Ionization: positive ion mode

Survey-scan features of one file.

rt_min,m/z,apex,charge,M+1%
16.50,647.623,2.7e1,-,-
16.50,512.530,1.9e1,-,-
16.50,506.468,1.2e1,-,-
16.50,282.219,5.4e0,-,-
16.51,551.543,2.0e1,-,-
16.51,129.987,9.6e0,-,-
16.51,716.195,8.1e0,-,-
16.52,580.579,4.2e1,-,-
16.52,573.501,1.7e1,-,-
16.52,324.330,3.0e1,-,-
16.52,143.957,2.6e1,-,-
16.52,579.569,2.5e1,-,-
16.52,559.500,1.6e1,-,-
16.52,259.155,1.6e1,-,-
16.52,715.604,1.2e1,-,-
16.53,566.564,4.1e1,-,-
16.53,554.574,3.3e1,1,40
16.53,650.657,2.8e1,-,-
16.53,544.484,1.0e1,-,-
16.54,100.512,1.4e1,-,-
16.54,141.959,1.4e1,-,-
16.55,564.541,4.1e1,-,-
16.55,182.187,2.5e1,-,-
16.55,588.547,2.4e1,-,-
16.55,586.544,2.2e1,-,-
16.55,637.641,1.7e1,-,-
16.55,702.533,7.7e0,-,-
16.56,538.540,3.0e1,-,-
16.56,550.542,2.9e1,-,-
16.56,629.572,2.0e1,-,-
16.56,518.479,1.8e1,-,-
16.57,578.563,3.8e1,-,-
16.57,597.603,1.4e1,-,-
16.57,147.932,1.2e1,-,-
16.57,624.632,2.8e1,-,-
16.57,679.656,1.9e1,-,-
16.58,622.622,3.7e1,-,-
16.58,140.995,1.7e1,-,-
16.58,170.096,1.4e1,-,-
16.59,606.600,4.0e1,-,-
16.59,146.978,3.6e1,-,-
16.59,554.557,2.9e1,-,-
16.59,612.186,2.4e1,-,-
16.59,525.508,1.8e1,-,-
16.59,638.222,1.8e1,-,-
16.59,229.136,1.6e1,-,-
16.59,157.088,1.3e1,-,-
16.60,590.564,3.2e1,-,-
16.60,660.633,2.1e1,-,-
16.60,508.489,1.4e1,-,-
16.61,564.549,3.9e1,-,-
16.61,273.167,3.3e1,-,-
16.61,607.592,2.8e1,-,-
16.61,581.568,2.7e1,-,-
16.61,100.506,1.2e1,-,-
16.61,683.583,8.1e0,-,-
16.62,579.561,2.3e1,-,-
16.62,536.515,2.2e1,-,-
16.62,184.985,2.0e1,-,-
16.62,173.088,1.1e1,-,-
16.62,728.741,9.1e0,-,-
16.62,513.404,6.1e0,-,-
16.63,608.593,4.3e1,-,-
16.63,129.986,1.4e1,-,-
16.63,655.616,1.3e1,-,-
16.63,105.955,1.0e1,-,-
16.63,149.936,1.0e1,-,-
16.63,145.995,6.1e0,-,-
16.63,593.583,3.0e1,-,-
16.63,676.663,2.7e1,-,-
16.63,217.104,2.4e1,-,-
16.63,549.506,1.6e1,-,-
16.63,147.937,1.2e1,-,-
16.63,514.528,6.1e0,-,-
16.64,103.958,3.3e1,-,-
16.64,616.574,2.8e1,-,-
16.64,680.668,1.7e1,-,-
16.64,546.511,1.6e1,-,-
16.64,573.503,1.2e1,-,-
16.64,529.536,1.0e1,-,-
16.65,678.682,2.6e1,-,-
16.65,524.510,2.1e1,-,-
16.66,632.611,3.0e1,-,-
16.66,522.500,2.3e1,-,-
16.66,535.502,1.9e1,-,-
16.66,664.679,1.9e1,-,-
16.66,675.664,1.4e1,-,-
16.66,657.601,1.3e1,-,-
16.66,171.150,1.3e1,-,-
16.67,167.033,4.3e1,-,-
16.67,610.614,3.0e1,-,-
16.67,643.581,1.4e1,-,-
16.67,145.974,8.8e0,-,-
16.68,605.581,2.7e1,-,-
16.68,603.553,2.3e1,-,-
16.68,672.646,2.0e1,-,-
16.68,691.679,1.2e1,-,-
16.68,548.514,2.2e1,-,-
16.68,574.540,2.1e1,-,-
16.69,580.570,4.3e1,-,-
16.69,620.609,3.3e1,-,-
16.69,185.120,5.1e0,-,-
16.70,577.550,2.3e1,-,-
16.70,139.993,1.3e1,-,-
16.71,662.658,2.9e1,-,-
16.71,567.560,2.6e1,-,-
16.71,560.506,2.1e1,-,-
16.71,532.486,1.3e1,-,-
16.72,566.568,4.1e1,-,-
16.72,596.610,3.6e1,-,-
16.72,538.529,3.0e1,-,-
16.72,554.568,2.9e1,-,-
16.72,688.671,1.9e1,-,-
16.72,437.350,1.6e1,-,-
16.72,701.652,1.2e1,-,-
16.73,273.169,4.2e1,-,-
16.73,146.984,3.8e1,-,-
16.73,534.477,1.7e1,-,-
16.73,129.992,1.5e1,-,-
16.74,182.193,3.2e1,-,-
16.74,624.624,2.5e1,-,-
16.74,112.085,1.7e1,-,-
16.74,598.628,1.1e1,-,-
16.74,611.187,9.1e0,-,-
16.74,654.701,6.1e0,-,-
16.74,580.586,3.6e1,-,-
16.74,594.584,3.3e1,-,-
16.74,583.602,1.1e1,-,-
16.75,568.574,3.4e1,-,-
16.75,642.594,1.7e1,-,-
16.75,124.087,1.2e1,-,-
16.75,419.282,6.1e0,-,-
16.76,590.549,3.4e1,-,-
16.76,617.567,2.1e1,-,-
16.76,670.615,1.4e1,-,-
16.76,102.076,1.4e1,-,-
16.76,525.524,1.3e1,-,-
16.77,170.098,1.6e1,-,-
16.77,573.524,1.4e1,-,-
16.77,543.464,1.0e1,-,-
16.78,578.558,3.3e1,-,-
16.78,579.563,2.7e1,-,-
16.78,586.540,2.1e1,-,-
16.78,534.497,2.1e1,-,-
16.78,645.591,2.0e1,-,-
16.78,265.964,1.9e1,-,-
16.78,611.187,9.1e0,-,-
16.78,100.509,6.1e0,-,-
16.79,588.557,3.0e1,-,-
16.79,646.620,2.8e1,-,-
16.79,112.015,1.2e1,-,-
16.79,636.637,3.6e1,-,-
16.79,610.623,3.3e1,-,-
16.79,550.519,2.9e1,-,-
16.79,565.543,2.5e1,-,-
16.79,593.452,2.1e1,-,-
16.79,129.990,1.7e1,-,-
16.79,158.964,1.3e1,-,-
16.79,243.893,7.6e0,-,-
16.80,622.628,4.4e1,-,-
16.80,566.561,3.7e1,-,-
16.80,182.188,3.5e1,-,-
16.80,604.572,3.3e1,-,-
16.80,605.571,2.9e1,-,-
16.80,638.642,2.9e1,-,-
16.80,548.509,2.1e1,-,-
16.80,215.129,1.6e1,-,-
16.80,514.526,1.1e1,-,-
16.80,566.189,1.0e1,-,-
16.80,507.456,1.0e1,-,-
16.80,481.448,7.1e0,-,-
16.81,551.174,3.8e1,-,-
16.81,620.619,3.7e1,-,-
16.82,543.117,4.0e1,-,-
16.82,392.295,2.6e1,-,-
16.83,567.556,2.8e1,-,-
16.83,564.209,2.2e1,-,-
16.83,546.492,1.7e1,-,-
16.83,508.493,1.6e1,-,-
16.83,670.624,1.4e1,-,-
16.83,502.431,9.1e0,-,-
16.83,520.136,9.0e0,-,-
16.83,139.985,7.1e0,-,-
16.84,553.556,2.2e1,-,-
16.84,659.607,1.4e1,-,-
16.84,727.641,6.1e0,-,-
16.84,634.625,3.2e1,-,-
16.84,551.194,1.7e1,-,-
16.85,580.579,3.5e1,-,-
16.85,535.489,1.8e1,-,-
16.85,141.962,1.5e1,-,-
16.85,693.713,7.1e0,-,-
16.86,633.608,2.8e1,-,-
16.86,563.524,2.3e1,-,-
16.86,649.635,2.0e1,-,-
16.86,689.655,1.6e1,-,-
16.87,619.586,2.9e1,-,-
16.87,691.675,1.7e1,-,-
16.87,542.558,1.2e1,-,-
16.88,592.579,4.4e1,-,-
16.88,607.588,3.0e1,-,-
16.88,650.635,2.5e1,-,-
16.88,573.511,1.5e1,-,-
16.88,697.642,7.1e0,-,-
16.89,604.583,3.6e1,-,-
16.89,217.102,2.4e1,-,-
16.90,550.528,3.1e1,-,-
16.90,554.568,2.8e1,-,-
16.90,690.669,2.4e1,-,-
16.90,699.631,1.5e1,-,-
16.90,102.070,1.0e1,-,-
16.90,590.562,3.7e1,-,-
16.90,646.620,3.6e1,-,-
16.90,616.576,3.0e1,-,-
16.90,586.523,1.9e1,-,-
16.90,547.486,1.4e1,-,-
16.90,556.467,7.1e0,-,-
16.91,273.166,3.4e1,-,-
16.91,553.540,2.5e1,-,-
16.91,587.520,2.3e1,-,-
16.91,644.617,2.2e1,-,-
16.91,614.475,1.3e1,-,-
16.92,576.543,3.8e1,-,-
16.92,487.372,2.0e1,-,-
16.92,355.280,1.5e1,-,-
16.92,539.523,1.3e1,-,-
16.93,660.629,3.2e1,-,-
16.93,265.969,1.8e1,-,-
16.93,201.114,7.1e0,-,-
16.93,481.428,6.1e0,-,-
16.94,622.621,3.9e1,-,-
16.94,568.573,2.8e1,-,-
16.94,102.093,1.6e1,-,-
16.95,635.620,2.9e1,-,-
16.95,520.467,1.2e1,-,-
16.95,664.663,3.1e1,-,-
16.95,715.189,8.1e0,-,-
16.96,594.585,3.9e1,-,-
16.96,632.617,3.3e1,-,-
16.96,652.674,2.7e1,-,-
16.96,645.601,2.2e1,-,-
16.96,572.509,1.5e1,-,-
16.96,700.673,1.4e1,-,-
16.96,482.399,1.0e1,-,-
16.96,466.421,1.0e1,-,-
16.97,487.364,2.5e1,-,-
16.97,217.106,1.9e1,-,-
16.97,655.604,1.5e1,-,-
16.97,958.582,1.5e1,-,-
16.98,619.456,2.2e1,-,-
16.99,407.328,4.0e1,-,-
17.00,374.306,3.0e1,-,-
17.00,376.328,2.8e1,-,-
17.00,574.529,2.3e1,-,-
17.00,361.328,1.8e1,-,-
17.00,124.091,9.1e0,-,-
17.01,193.157,3.4e1,-,-
17.01,522.504,2.5e1,-,-
17.01,561.509,1.7e1,-,-
17.01,718.704,1.4e1,-,-
17.01,553.433,8.1e0,-,-
17.03,954.616,4.3e1,-,-
17.03,578.558,4.1e1,-,-
17.03,563.517,2.8e1,-,-
17.03,519.450,1.3e1,-,-
17.03,526.415,1.2e1,-,-
17.03,557.467,1.1e1,-,-
17.05,273.170,3.6e1,-,-
17.05,630.596,3.6e1,-,-
17.05,399.307,3.3e1,-,-
17.05,582.603,3.0e1,-,-
17.05,623.626,2.9e1,-,-
17.05,674.649,2.6e1,-,-
17.05,551.538,2.1e1,-,-
17.05,572.523,1.8e1,-,-
17.05,527.548,1.7e1,-,-
17.05,147.931,1.5e1,-,-
17.06,182.191,3.5e1,-,-
17.06,616.564,3.4e1,-,-
17.06,624.645,3.3e1,-,-
17.06,688.666,3.0e1,-,-
17.06,217.109,2.9e1,-,-
17.06,641.561,2.1e1,-,-
17.06,670.619,2.0e1,-,-
17.06,492.457,1.9e1,-,-
17.06,158.966,1.6e1,-,-
17.06,728.710,1.2e1,-,-
17.06,604.581,4.2e1,-,-
17.06,631.590,2.9e1,-,-
17.06,124.088,1.2e1,-,-
17.07,566.566,3.8e1,-,-
17.07,602.564,3.2e1,-,-
17.07,441.300,2.8e1,-,-
17.07,506.467,1.7e1,-,-
17.07,673.639,1.6e1,-,-
17.07,215.127,1.6e1,-,-
17.07,503.424,1.5e1,-,-
17.07,515.433,9.1e0,-,-
17.08,536.504,2.9e1,-,-
17.08,570.485,2.7e1,-,-
17.08,512.519,2.5e1,-,-
17.08,537.524,2.3e1,-,-
17.08,729.685,1.2e1,-,-
17.08,185.115,8.1e0,-,-
17.09,538.529,3.7e1,-,-
17.09,589.550,3.4e1,-,-
17.09,658.611,3.2e1,-,-
17.09,647.617,2.9e1,-,-
17.09,720.725,1.9e1,-,-
17.09,625.528,1.2e1,-,-
17.10,662.655,4.4e1,-,-
17.10,660.631,3.6e1,-,-
17.10,548.516,2.8e1,-,-
17.10,705.597,2.2e1,-,-
17.10,158.962,2.0e1,-,-
17.10,734.725,1.8e1,-,-
17.10,490.417,8.1e0,-,-
17.11,524.512,3.0e1,-,-
17.11,700.661,2.1e1,-,-
17.11,561.530,2.1e1,-,-
17.11,369.392,1.2e1,-,-
17.12,568.574,4.3e1,-,-
17.12,646.629,3.9e1,-,-
17.12,616.577,3.6e1,-,-
17.12,688.652,2.8e1,-,-
17.12,607.591,4.1e1,-,-
17.12,419.314,2.6e1,-,-
17.12,601.544,2.5e1,-,-
17.13,674.640,4.4e1,-,-
17.13,603.567,3.5e1,-,-
17.13,536.520,3.5e1,-,-
17.13,687.444,3.0e1,-,-
17.13,796.580,2.7e1,-,-
17.13,665.460,2.4e1,-,-
17.13,549.516,2.1e1,-,-
17.14,736.557,3.6e1,-,-
17.14,171.151,8.1e0,-,-
17.14,234.966,7.4e0,-,-
17.15,413.272,4.4e1,-,-
17.15,273.171,4.3e1,-,-
17.15,579.565,3.9e1,-,-
17.15,391.291,3.5e1,-,-
17.15,747.523,3.5e1,-,-
17.15,748.527,3.0e1,-,-
17.16,182.191,3.3e1,-,-
17.16,743.509,3.2e1,-,-
17.16,635.628,3.2e1,-,-
17.16,561.514,2.8e1,-,-
17.16,656.610,2.7e1,-,-
17.16,521.476,2.1e1,-,-
17.16,414.282,1.1e1,-,-
17.16,844.642,1.0e1,-,-
17.17,660.640,3.9e1,-,-
17.17,710.519,2.1e1,-,-
17.17,625.629,1.9e1,-,-
17.17,105.956,1.3e1,-,-
17.17,442.299,9.1e0,-,-
17.17,605.576,4.4e1,-,-
17.17,562.527,4.1e1,-,-
17.17,672.632,3.2e1,-,-
17.17,716.675,2.5e1,-,-
17.17,527.448,1.9e1,-,-
17.18,601.534,3.5e1,-,-
17.18,616.568,3.3e1,-,-
17.18,577.533,3.0e1,-,-
17.18,670.620,2.8e1,-,-
17.18,587.524,2.6e1,-,-
17.18,215.130,2.2e1,-,-
17.18,326.875,1.5e1,-,-
17.19,678.673,4.1e1,-,-
17.19,419.332,3.4e1,-,-
17.19,642.582,2.8e1,-,-
17.19,686.202,2.5e1,-,-
17.19,571.472,2.3e1,-,-
17.19,504.442,1.3e1,-,-
17.20,586.524,2.7e1,-,-
17.20,406.324,2.4e1,-,-
17.20,421.331,2.4e1,-,-
17.20,665.672,2.3e1,-,-
17.20,728.692,1.7e1,-,-
17.21,646.620,4.3e1,-,-
17.21,621.603,4.1e1,-,-
17.21,568.582,3.5e1,-,-
17.21,700.227,2.7e1,-,-
17.21,124.085,1.6e1,-,-
17.21,699.631,1.4e1,-,-
17.21,112.086,1.4e1,-,-
17.21,714.215,1.1e1,-,-
17.21,712.225,1.1e1,-,-
17.22,698.221,4.1e1,-,-
17.22,136.022,1.3e1,-,-
17.22,171.147,1.3e1,-,-
17.23,570.464,3.8e1,-,-
17.23,688.673,3.3e1,-,-
17.23,226.954,3.0e1,-,-
17.23,589.540,2.7e1,-,-
17.23,158.965,1.8e1,-,-
17.23,567.564,3.4e1,-,-
17.23,611.634,2.1e1,-,-
17.23,497.481,1.6e1,-,-
